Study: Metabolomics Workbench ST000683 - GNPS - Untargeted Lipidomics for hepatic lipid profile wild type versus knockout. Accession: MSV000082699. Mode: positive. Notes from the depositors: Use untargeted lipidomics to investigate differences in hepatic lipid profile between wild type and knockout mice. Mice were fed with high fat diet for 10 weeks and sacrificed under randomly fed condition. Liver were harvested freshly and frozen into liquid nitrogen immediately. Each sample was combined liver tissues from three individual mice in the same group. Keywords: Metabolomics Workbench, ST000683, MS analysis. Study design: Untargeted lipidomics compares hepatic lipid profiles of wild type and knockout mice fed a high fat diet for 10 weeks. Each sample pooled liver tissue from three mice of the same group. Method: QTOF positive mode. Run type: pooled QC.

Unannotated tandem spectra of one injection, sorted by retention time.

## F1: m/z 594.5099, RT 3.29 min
mz: [577.4777, 559.4688, 541.4478, 523.4515, 419.3803, 405.3656, 391.3520, 279.2337]
intensity: [732, 999, 96, 69, 47, 111, 58, 48]

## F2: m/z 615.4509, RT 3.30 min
mz: [615.4552, 598.5099, 597.4859, 580.4957, 562.4990, 562.4755, 318.2736, 317.2750, 299.2567, 282.2530, 281.2479, 264.2431, 263.2339, 245.2300]
intensity: [999, 146, 26, 139, 46, 31, 60, 82, 27, 128, 107, 26, 38, 25]

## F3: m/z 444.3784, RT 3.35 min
mz: [444.3782, 427.3779, 427.3484, 427.3059, 409.3711, 384.2858, 381.3840, 381.3674, 363.3552, 324.2269, 323.2290, 315.2512, 310.2175, 59.0630]
intensity: [999, 46, 28, 32, 84, 23, 22, 41, 30, 198, 63, 27, 71, 265]

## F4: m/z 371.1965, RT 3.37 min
mz: [354.3047, 354.2556, 311.0383, 295.2315, 259.1826, 241.1845, 197.1066, 147.0622, 129.0536, 111.0410, 101.0583, 88.1127, 59.0621, 57.0726]
intensity: [296, 177, 277, 216, 202, 366, 132, 343, 918, 331, 185, 354, 999, 95]

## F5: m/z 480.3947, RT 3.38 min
mz: [480.3994, 463.3834, 462.2839, 462.2569, 462.2335, 445.3628, 444.3616, 439.2930, 417.3794, 392.2940, 338.1874, 167.9909, 89.1184, 88.1131]
intensity: [999, 165, 67, 120, 45, 125, 59, 44, 114, 41, 58, 217, 131, 352]

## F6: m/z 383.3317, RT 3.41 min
mz: [383.3293, 365.3286, 323.2234, 301.1402, 256.9672, 247.2341, 88.1134]
intensity: [999, 18, 107, 294, 14, 20, 23]

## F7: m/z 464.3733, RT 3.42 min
mz: [464.3748, 446.3961, 446.3484, 391.2894, 306.2701, 186.1335, 74.0981, 60.0600]
intensity: [999, 29, 58, 108, 48, 37, 659, 37]

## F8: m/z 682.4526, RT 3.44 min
mz: [682.4467, 673.9867, 665.4800, 665.4143, 665.3345, 637.3398, 531.2767, 279.1203, 237.1628, 177.1172, 119.0944, 59.0621]
intensity: [999, 224, 111, 37, 538, 163, 846, 96, 155, 57, 188, 334]

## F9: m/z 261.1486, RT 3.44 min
mz: [201.0647, 201.0037, 160.0337, 159.9962, 159.0371, 158.9944, 141.0412, 141.0046, 140.0156, 140.0065, 98.9745, 54.9866]
intensity: [209, 128, 57, 172, 57, 342, 54, 157, 54, 228, 999, 42]

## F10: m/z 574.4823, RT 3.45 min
mz: [557.4523, 539.4491, 279.2324, 279.1588, 277.2151, 205.0864, 149.0226]
intensity: [636, 75, 110, 999, 126, 433, 569]

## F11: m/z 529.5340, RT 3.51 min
mz: [529.5292, 256.2635]
intensity: [641, 999]

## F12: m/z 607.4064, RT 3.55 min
mz: [607.4097, 589.4632, 572.4479, 571.4902, 571.3862, 547.2526, 429.3864, 384.3327, 329.2326, 329.2080, 329.1681, 217.1084, 165.0904, 59.0618]
intensity: [999, 35, 50, 20, 19, 19, 43, 20, 23, 19, 34, 17, 157, 36]

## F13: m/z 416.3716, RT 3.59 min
mz: [416.3767, 399.3527, 399.3412, 399.3205, 381.3329, 339.2204, 283.2651, 239.2330, 175.0164, 174.1459, 120.0870, 119.0841, 111.0456, 88.1156]
intensity: [999, 215, 128, 123, 476, 105, 147, 132, 161, 94, 67, 65, 57, 181]

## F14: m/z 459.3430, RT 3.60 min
mz: [459.3456, 442.3445, 442.3148, 424.3150, 399.3035, 399.2387, 376.1707, 354.9263, 353.3260, 317.0457, 301.1395, 89.1180, 88.1109, 59.0616]
intensity: [999, 19, 37, 19, 18, 18, 11, 14, 10, 13, 246, 12, 25, 39]

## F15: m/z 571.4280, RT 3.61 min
mz: [571.4293, 563.4193, 562.9123, 554.4738, 536.4733, 518.4838, 518.4583, 490.4786, 436.7756, 413.2608, 221.1351, 177.1116, 133.0854, 89.0592]
intensity: [999, 35, 185, 30, 39, 21, 28, 25, 17, 88, 17, 46, 46, 31]

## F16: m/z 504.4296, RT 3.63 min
mz: [504.4305, 469.3456, 446.3742, 428.3606, 391.2892, 164.0847, 149.0228, 59.0627]
intensity: [649, 55, 480, 999, 54, 52, 47, 51]

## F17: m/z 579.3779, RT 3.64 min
mz: [579.3796, 561.4901, 301.1398]
intensity: [146, 105, 999]

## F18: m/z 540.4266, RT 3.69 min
mz: [540.4280, 523.4008, 523.3392, 505.4221, 505.3881, 389.2639, 371.2570, 271.1180, 253.1049, 235.0945, 211.0958, 191.1057, 165.0899, 133.0663]
intensity: [999, 624, 49, 80, 42, 147, 40, 54, 255, 65, 61, 227, 85, 68]

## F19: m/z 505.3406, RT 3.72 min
mz: [505.3419, 497.3783, 496.8766, 488.3567, 488.2748, 487.4036, 447.3932, 447.3704, 429.3652, 392.2897, 362.2199, 133.0845, 89.0589, 59.0631]
intensity: [999, 29, 286, 65, 26, 26, 39, 39, 48, 40, 71, 51, 29, 123]

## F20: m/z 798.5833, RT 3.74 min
mz: [798.5772, 780.5541, 391.2823, 279.1609, 167.0326, 149.0227]
intensity: [302, 97, 999, 75, 56, 162]

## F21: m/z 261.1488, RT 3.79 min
mz: [261.1512, 244.1129, 226.1381, 201.0558, 201.0219, 200.0618, 160.0355, 160.0009, 159.0333, 158.9906, 141.0072, 140.0014, 99.9782, 98.9761]
intensity: [182, 69, 66, 166, 66, 87, 195, 229, 298, 103, 278, 211, 318, 999]

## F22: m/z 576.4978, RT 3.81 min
mz: [576.4941, 559.4705, 541.4629, 523.4583, 279.2322]
intensity: [857, 999, 148, 45, 435]

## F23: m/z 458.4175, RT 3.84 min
mz: [458.4125, 441.3980, 441.3369, 441.3145, 417.2730, 398.2973, 397.2964, 324.2320, 315.1813, 301.1378, 286.1674, 153.0177, 133.0878, 88.1132]
intensity: [999, 132, 330, 203, 92, 537, 112, 97, 183, 70, 106, 78, 83, 833]

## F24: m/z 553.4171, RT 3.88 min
mz: [553.4173, 536.4603, 535.4705, 518.4697, 517.4564, 500.4624, 499.4457, 495.2249, 493.3630, 493.2266, 493.1984, 489.4691, 477.2236, 59.0636]
intensity: [999, 55, 70, 47, 82, 23, 23, 33, 33, 23, 33, 35, 29, 43]

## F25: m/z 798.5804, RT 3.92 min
mz: [780.5532, 391.2832, 279.1594, 184.0727, 167.0328, 149.0227]
intensity: [534, 999, 72, 98, 56, 157]

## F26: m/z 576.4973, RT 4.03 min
mz: [576.4937, 559.4704, 541.4618, 523.4491, 279.2314]
intensity: [972, 999, 127, 56, 688]

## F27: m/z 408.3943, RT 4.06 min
mz: [391.2845, 279.1592, 167.0341, 149.0235]
intensity: [527, 94, 141, 999]

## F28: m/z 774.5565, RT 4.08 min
mz: [774.5642, 756.5516, 184.0726]
intensity: [303, 999, 159]

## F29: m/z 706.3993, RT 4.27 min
mz: [706.4009, 689.5032, 689.4178, 648.5081, 646.2662, 643.4490, 586.2984, 427.2696, 413.2606, 316.1892, 301.1390, 175.1203, 130.0989, 88.1127]
intensity: [999, 34, 28, 17, 17, 17, 21, 14, 42, 26, 19, 16, 14, 152]

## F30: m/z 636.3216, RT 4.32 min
mz: [636.3206, 619.2943, 589.2828]
intensity: [128, 999, 101]

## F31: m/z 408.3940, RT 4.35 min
mz: [391.2842, 279.1587, 167.0330, 149.0232]
intensity: [684, 120, 148, 999]

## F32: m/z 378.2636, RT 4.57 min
mz: [378.2678, 361.3149, 361.0936, 325.2326, 318.0093, 295.1979, 295.1776, 257.9659, 256.9569, 255.9782, 102.1322, 100.1112, 83.0886]
intensity: [999, 147, 29, 56, 165, 106, 106, 143, 297, 49, 47, 635, 125]

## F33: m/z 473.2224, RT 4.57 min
mz: [473.2216, 417.1586, 361.0967, 305.0330, 229.0021, 165.0302, 147.1151, 147.0198]
intensity: [450, 999, 135, 64, 49, 50, 45, 126]

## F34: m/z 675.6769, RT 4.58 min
mz: [675.6721, 673.3812, 657.5247, 397.2950, 338.3405, 321.3200, 186.0771, 185.0736, 184.0711]
intensity: [457, 44, 69, 50, 999, 71, 133, 385, 902]

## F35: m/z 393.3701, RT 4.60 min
mz: [393.3757, 281.1623, 280.1650, 279.1514, 262.1526, 169.0413, 168.0350, 167.0311, 151.0267, 150.0266, 149.0227, 109.1003, 71.0865, 57.0738]
intensity: [158, 95, 98, 44, 83, 102, 163, 160, 534, 953, 999, 101, 44, 54]

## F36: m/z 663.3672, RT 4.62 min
mz: [663.3717, 645.4672, 607.3924, 605.3525, 605.3211, 605.3005, 603.4285, 603.3695, 495.2745, 439.2177, 184.0704, 175.1183, 59.0626]
intensity: [999, 13, 45, 6, 19, 37, 44, 25, 32, 27, 34, 32, 29]

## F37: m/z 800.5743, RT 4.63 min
mz: [800.5764, 782.5702, 184.0735]
intensity: [809, 999, 191]

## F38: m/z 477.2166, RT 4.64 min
mz: [477.2203, 417.1615, 361.0977, 335.1771, 305.0332, 279.1139, 271.2032, 223.0525, 215.1431]
intensity: [82, 999, 313, 491, 113, 216, 150, 113, 78]

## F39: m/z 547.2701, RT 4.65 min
mz: [547.2704, 530.3646, 59.0642]
intensity: [999, 135, 54]

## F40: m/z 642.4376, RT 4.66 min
mz: [642.4395, 625.4047, 625.3235, 621.3129, 569.2566, 568.2576, 513.2017, 512.1957, 509.1802, 505.3531, 505.3281, 385.2930, 224.0542, 119.0855]
intensity: [392, 322, 999, 73, 86, 42, 76, 113, 66, 63, 49, 105, 43, 86]

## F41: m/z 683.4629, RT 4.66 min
mz: [683.4639, 643.2919, 623.3147, 622.3176, 567.2526, 566.2512, 511.1922, 510.1900]
intensity: [136, 182, 999, 157, 151, 62, 180, 105]

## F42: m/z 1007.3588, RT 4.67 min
mz: [1007.3559, 972.5974, 947.5121, 945.4886, 719.2515, 643.2966, 643.2697, 638.3497, 622.3257, 621.3194, 387.2347, 387.1791, 386.9626, 386.3975]
intensity: [999, 188, 186, 186, 122, 230, 204, 191, 440, 602, 149, 238, 149, 178]

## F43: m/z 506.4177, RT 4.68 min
mz: [506.4169, 489.3406, 489.2985, 433.2556, 377.1980, 377.1797, 321.1291, 182.9203, 116.1525, 88.1124]
intensity: [331, 134, 999, 126, 98, 275, 145, 55, 65, 537]

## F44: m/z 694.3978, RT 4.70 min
mz: [694.3988, 621.3076, 579.5327, 565.2480, 509.1815, 74.0973]
intensity: [999, 165, 229, 14, 15, 76]

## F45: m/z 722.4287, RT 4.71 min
mz: [722.4233, 621.3097, 565.2495, 509.1814, 102.1284]
intensity: [999, 907, 50, 69, 257]

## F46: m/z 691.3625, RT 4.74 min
mz: [691.3627, 640.7852, 413.2684, 301.1418, 184.0737, 71.0622]
intensity: [999, 16, 50, 8, 40, 168]

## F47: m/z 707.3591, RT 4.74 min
mz: [621.3115, 565.2437, 335.1774, 279.1125, 86.0729]
intensity: [999, 74, 57, 68, 72]

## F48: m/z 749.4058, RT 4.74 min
mz: [749.4005, 719.7918, 643.2897, 621.3278, 184.0757, 129.1411, 129.1020, 87.0565]
intensity: [999, 31, 202, 49, 39, 37, 562, 124]

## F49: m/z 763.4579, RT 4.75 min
mz: [763.4569, 703.2961, 643.2814, 621.3110, 143.1542, 143.1195]
intensity: [566, 181, 73, 43, 999, 55]

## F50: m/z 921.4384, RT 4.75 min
mz: [921.4415, 643.2921, 301.1411]
intensity: [586, 999, 154]

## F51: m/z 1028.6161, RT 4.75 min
mz: [1028.6123, 638.3369, 621.3117, 565.2428, 509.1862]
intensity: [155, 470, 999, 75, 43]

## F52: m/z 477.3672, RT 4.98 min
mz: [403.3542, 370.1158, 335.1628, 311.2661, 271.1901, 151.0728, 149.0265, 88.1123, 86.0689, 59.0625]
intensity: [59, 57, 54, 52, 81, 48, 60, 68, 46, 999]

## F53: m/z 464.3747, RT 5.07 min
mz: [464.3764, 447.3946, 447.3372, 343.0247, 343.0046, 149.0246, 88.1089, 74.0980, 59.0660]
intensity: [999, 32, 48, 28, 56, 28, 14, 296, 35]

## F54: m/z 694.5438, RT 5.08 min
mz: [579.5338, 474.4724]
intensity: [999, 50]

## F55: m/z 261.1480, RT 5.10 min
mz: [244.1734, 202.0762, 201.0933, 201.0727, 201.0563, 201.0183, 160.0356, 159.0314, 159.0047, 140.9939, 140.0039, 99.9783, 98.9757, 79.0577]
intensity: [60, 163, 272, 217, 54, 163, 73, 97, 193, 227, 227, 306, 999, 68]

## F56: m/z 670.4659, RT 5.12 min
mz: [670.4692, 653.4525, 653.3784, 617.5131, 519.3712, 501.3537, 385.3168, 385.2905, 239.2350, 135.0825, 119.0855]
intensity: [999, 930, 89, 39, 731, 264, 56, 273, 174, 63, 159]

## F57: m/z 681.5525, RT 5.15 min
mz: [681.5540, 664.4498, 622.4764, 621.3141, 565.2441, 509.1816, 498.4847, 492.4774, 474.4741, 468.4750]
intensity: [999, 38, 345, 105, 21, 35, 161, 18, 18, 29]

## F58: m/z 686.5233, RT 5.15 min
mz: [686.5200, 676.5671, 676.5401, 675.5449, 639.4455, 638.4567, 514.4651, 492.4904, 391.2853, 279.1612, 205.0856, 184.0734, 167.0333, 149.0227]
intensity: [421, 119, 156, 999, 76, 325, 108, 103, 704, 307, 77, 331, 90, 329]

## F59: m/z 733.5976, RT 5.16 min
mz: [733.5886, 675.5422, 184.0732]
intensity: [214, 999, 216]

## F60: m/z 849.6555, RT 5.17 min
mz: [849.6578, 675.5425, 184.0730]
intensity: [800, 999, 223]

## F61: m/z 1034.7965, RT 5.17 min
mz: [1034.7893, 698.5217, 697.5235, 638.4509, 514.4501]
intensity: [470, 226, 999, 202, 47]

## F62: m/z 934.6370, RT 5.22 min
mz: [934.6434, 861.5580, 805.4906, 749.4277, 731.4171, 693.3652, 675.3526, 637.3021, 619.2912, 581.2383, 563.2294, 527.3013, 471.2383, 415.1741]
intensity: [999, 24, 59, 203, 78, 113, 49, 78, 33, 50, 26, 90, 56, 42]

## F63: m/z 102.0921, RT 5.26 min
mz: [102.0918, 60.0834, 60.0468]
intensity: [662, 275, 999]

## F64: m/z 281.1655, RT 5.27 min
mz: [281.1667, 207.0920, 206.0889, 151.0275, 150.0262, 149.0227]
intensity: [218, 192, 50, 999, 881, 553]

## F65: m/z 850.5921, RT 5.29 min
mz: [850.5949, 832.5856, 791.5073, 676.5440, 184.0729]
intensity: [999, 738, 30, 64, 183]

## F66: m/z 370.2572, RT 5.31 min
mz: [370.2587, 361.7616, 361.2485, 353.2984, 262.2529, 222.0218, 222.0117, 184.0695, 162.9461, 135.9330, 118.9212, 104.1052, 88.1119, 86.0982]
intensity: [999, 19, 253, 37, 130, 78, 52, 47, 265, 55, 46, 20, 35, 49]

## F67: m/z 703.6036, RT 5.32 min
mz: [685.5557, 186.0773, 185.0762, 184.0732]
intensity: [53, 152, 350, 999]

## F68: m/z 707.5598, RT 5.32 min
mz: [707.5651, 648.4947, 524.5040, 494.4845, 429.2438]
intensity: [999, 250, 130, 17, 18]

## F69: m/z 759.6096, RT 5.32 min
mz: [759.6127, 701.5601, 184.0731]
intensity: [197, 999, 210]

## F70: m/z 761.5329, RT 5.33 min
mz: [761.5286, 731.5305, 723.5411, 703.5641, 702.5610, 219.1747, 185.0762, 184.0732]
intensity: [167, 61, 101, 999, 148, 66, 44, 144]

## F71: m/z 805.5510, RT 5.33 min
mz: [805.5521, 723.5402, 664.4589, 540.4760, 415.2727, 414.2819, 184.0733]
intensity: [999, 925, 177, 143, 66, 69, 39]

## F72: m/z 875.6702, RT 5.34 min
mz: [875.6733, 701.5598, 184.0730]
intensity: [799, 999, 185]

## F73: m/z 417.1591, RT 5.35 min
mz: [417.1607, 361.1031, 357.2476, 335.1962, 335.1749, 279.1093, 256.1971, 229.0007, 223.0565, 215.1429, 205.0370, 147.1150, 139.1303, 57.0728]
intensity: [999, 51, 59, 24, 49, 153, 21, 131, 47, 95, 70, 105, 21, 30]

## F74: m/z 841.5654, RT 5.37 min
mz: [823.5939, 783.5436, 781.5796, 781.5505, 781.5009, 779.5170, 754.5295, 737.4205, 724.5453, 723.5458, 664.4786, 564.5032, 413.2625, 184.0722]
intensity: [182, 203, 219, 118, 270, 101, 373, 98, 350, 999, 156, 151, 111, 348]

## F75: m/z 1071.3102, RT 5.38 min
mz: [1071.3143, 1011.5263, 1011.4971, 739.4993, 724.5759, 724.5151, 723.5677, 723.5389, 721.0374, 720.5171, 665.4550, 582.2454, 540.4673, 518.5106]
intensity: [999, 14, 21, 12, 12, 30, 26, 51, 69, 69, 17, 32, 26, 42]

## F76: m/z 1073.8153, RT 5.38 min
mz: [1073.8175, 724.5684, 724.5399, 723.5389, 664.4765, 664.4501]
intensity: [299, 47, 109, 999, 114, 87]

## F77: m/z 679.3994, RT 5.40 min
mz: [677.3756, 662.4539, 621.3492, 186.0801, 185.0765, 184.0729, 59.0625]
intensity: [42, 56, 244, 74, 273, 999, 341]

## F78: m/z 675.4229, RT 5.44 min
mz: [675.4241, 184.0729]
intensity: [999, 759]

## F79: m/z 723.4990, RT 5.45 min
mz: [664.4695, 540.4761]
intensity: [999, 662]

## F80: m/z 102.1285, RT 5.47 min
mz: [102.1280, 60.0824, 60.0468]
intensity: [999, 290, 650]

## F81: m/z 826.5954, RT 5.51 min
mz: [808.5845, 767.4609, 643.4687, 184.0730]
intensity: [999, 363, 349, 209]

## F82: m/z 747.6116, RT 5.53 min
mz: [747.6018, 689.5599, 184.0721]
intensity: [377, 999, 332]

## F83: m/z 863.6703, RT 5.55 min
mz: [863.6681, 805.5538, 689.5573, 184.0729]
intensity: [999, 374, 959, 242]

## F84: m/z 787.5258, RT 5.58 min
mz: [787.5225, 769.5497, 730.5452, 729.5773, 728.5728, 728.4756, 728.4490, 668.4259, 646.5029, 638.4052, 601.5167, 444.2126, 430.2085, 184.0697]
intensity: [999, 164, 31, 156, 39, 23, 23, 30, 29, 44, 21, 46, 24, 37]

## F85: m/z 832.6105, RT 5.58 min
mz: [814.6394, 774.6049, 774.5652, 773.5104, 750.5764, 731.5368, 695.3738, 687.4837, 647.4465, 607.4072, 575.3256, 567.5003, 184.0733]
intensity: [57, 153, 999, 55, 154, 102, 44, 69, 63, 61, 59, 47, 300]

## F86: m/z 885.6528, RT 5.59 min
mz: [885.6464, 827.5933, 826.5776, 825.4725, 809.5900, 776.5338, 768.4693, 754.5407, 712.5798, 711.5432, 652.4853, 652.4536, 625.5104, 184.0756]
intensity: [999, 342, 55, 53, 309, 34, 49, 228, 33, 458, 34, 46, 40, 76]

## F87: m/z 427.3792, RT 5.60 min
mz: [410.3432, 315.2498, 185.1186, 165.0912, 139.1070, 121.0958, 105.0323]
intensity: [113, 428, 999, 95, 164, 184, 76]

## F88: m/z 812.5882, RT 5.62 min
mz: [812.5866, 794.6034, 754.5394, 184.0724]
intensity: [507, 51, 999, 153]

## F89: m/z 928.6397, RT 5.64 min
mz: [928.6393, 754.5420, 753.5298, 184.0740, 145.1076]
intensity: [999, 588, 26, 50, 185]

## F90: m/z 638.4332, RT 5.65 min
mz: [638.4346, 621.3165, 565.2509, 509.1908, 453.1136, 335.1799, 279.1136, 223.0538, 88.1122]
intensity: [563, 999, 191, 297, 83, 45, 47, 47, 97]

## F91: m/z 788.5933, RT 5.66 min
mz: [788.5852, 730.5381, 184.0722]
intensity: [275, 999, 134]
